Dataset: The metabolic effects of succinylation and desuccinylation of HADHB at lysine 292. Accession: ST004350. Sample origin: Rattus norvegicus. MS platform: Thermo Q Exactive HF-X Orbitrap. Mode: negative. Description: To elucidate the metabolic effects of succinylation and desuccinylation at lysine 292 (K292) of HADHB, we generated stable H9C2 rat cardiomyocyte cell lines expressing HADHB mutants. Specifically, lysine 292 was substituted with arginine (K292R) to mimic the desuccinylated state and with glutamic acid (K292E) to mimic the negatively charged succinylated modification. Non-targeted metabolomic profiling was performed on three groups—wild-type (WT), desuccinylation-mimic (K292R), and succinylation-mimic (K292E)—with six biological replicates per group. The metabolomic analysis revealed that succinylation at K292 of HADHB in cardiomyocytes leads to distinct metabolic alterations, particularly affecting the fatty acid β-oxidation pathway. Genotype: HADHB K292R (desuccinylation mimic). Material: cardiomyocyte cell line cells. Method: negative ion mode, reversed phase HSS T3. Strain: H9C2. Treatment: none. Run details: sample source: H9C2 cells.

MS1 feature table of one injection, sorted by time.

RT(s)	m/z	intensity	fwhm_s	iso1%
332	359.165	5.7e5	7	-
332	176.935	4.1e5	4	-
332	598.310	4.0e5	7	-
332	291.124	3.1e6	5	14
332	256.191	2.1e6	3	-
332	716.267	1.7e6	7	-
332	347.099	6.1e5	10	-
333	166.050	5.9e6	10	12
333	297.089	2.3e6	4	-
333	125.023	2.0e6	10	-
333	588.188	1.1e6	4	-
333	343.115	1.0e6	4	-
333	199.112	9.1e5	4	-
333	299.086	8.8e5	4	-
333	301.165	7.2e5	9	-
333	300.026	6.5e5	21	-
333	299.186	4.2e5	6	-
334	325.166	1.4e6	4	-
334	191.107	1.1e6	5	-
334	180.030	9.5e5	10	-
334	207.065	6.5e5	5	-
334	209.066	6.2e5	11	-
334	271.155	4.3e5	8	-
334	323.148	4.3e5	7	-
334	85.003	4.0e5	25	-
335	393.044	9.6e5	9	-
335	303.084	5.4e5	20	-
335	738.547	4.7e5	6	-
335	271.191	4.6e5	20	-
335	283.283	4.4e5	14	-
335	87.011	4.3e5	23	-
335	298.047	3.2e6	4	-
335	315.057	2.9e6	4	-
335	299.044	2.0e6	4	-
335	351.034	1.9e6	4	-
335	179.070	1.7e6	4	-
335	265.107	1.0e6	4	-
335	206.117	9.0e5	4	-
335	130.058	4.6e5	58	-
335	177.055	4.3e5	7	-
335	330.236	4.1e5	3	-
336	123.080	4.7e5	4	-
336	112.989	4.0e5	10	-
336	112.039	4.0e5	21	-
337	554.165	7.8e5	3	-
337	619.285	7.7e5	26	-
337	209.108	7.4e5	4	-
337	103.002	4.1e5	14	-
337	231.978	4.1e5	24	-
338	234.976	5.1e6	65	-
338	215.164	2.9e6	5	-
338	305.082	1.0e6	4	-
338	197.060	8.9e5	4	-
338	375.184	7.5e5	12	-
338	231.103	2.0e6	6	-
338	654.763	1.1e6	6	-
338	193.123	6.1e5	6	-
338	520.267	5.5e5	24	-
338	429.029	4.5e5	10	-
339	287.223	2.7e6	11	14
339	373.044	1.9e6	11	28
339	201.957	1.8e6	31	-
339	125.096	1.7e6	5	-
339	221.118	1.6e6	5	-
339	427.030	7.3e5	15	-
339	297.133	5.3e5	5	-
339	275.223	5.2e5	4	-
340	237.150	5.2e6	5	15
340	251.113	3.3e6	4	-
340	314.161	2.1e6	4	-
340	311.135	1.0e6	5	-
340	191.071	8.6e5	4	-
340	236.142	8.4e5	3	-
340	235.097	6.8e5	5	-
340	279.124	5.2e5	18	-
340	193.050	4.0e5	8	-
341	370.020	1.1e6	5	-
341	118.932	9.5e5	41	-
341	588.188	7.5e5	4	-
341	568.265	4.9e5	28	-
341	94.029	4.1e5	51	-
341	187.133	3.9e6	5	11
341	185.154	1.7e6	6	-
341	167.107	1.3e6	5	-
341	348.276	8.0e5	8	-
341	194.045	7.9e5	4	-
341	177.912	6.8e5	50	-
341	186.121	5.6e5	9	-
341	273.127	4.4e5	17	-
341	182.046	4.3e5	8	-
342	232.134	9.4e5	3	-
342	616.047	6.6e5	6	-
342	216.853	4.9e5	37	-
343	224.028	3.5e6	5	-
343	311.186	2.4e6	6	28
343	225.025	2.2e6	4	-
343	401.301	1.8e6	5	-
343	225.149	1.1e6	11	-
343	350.109	8.8e5	11	-
343	766.519	8.8e5	7	-
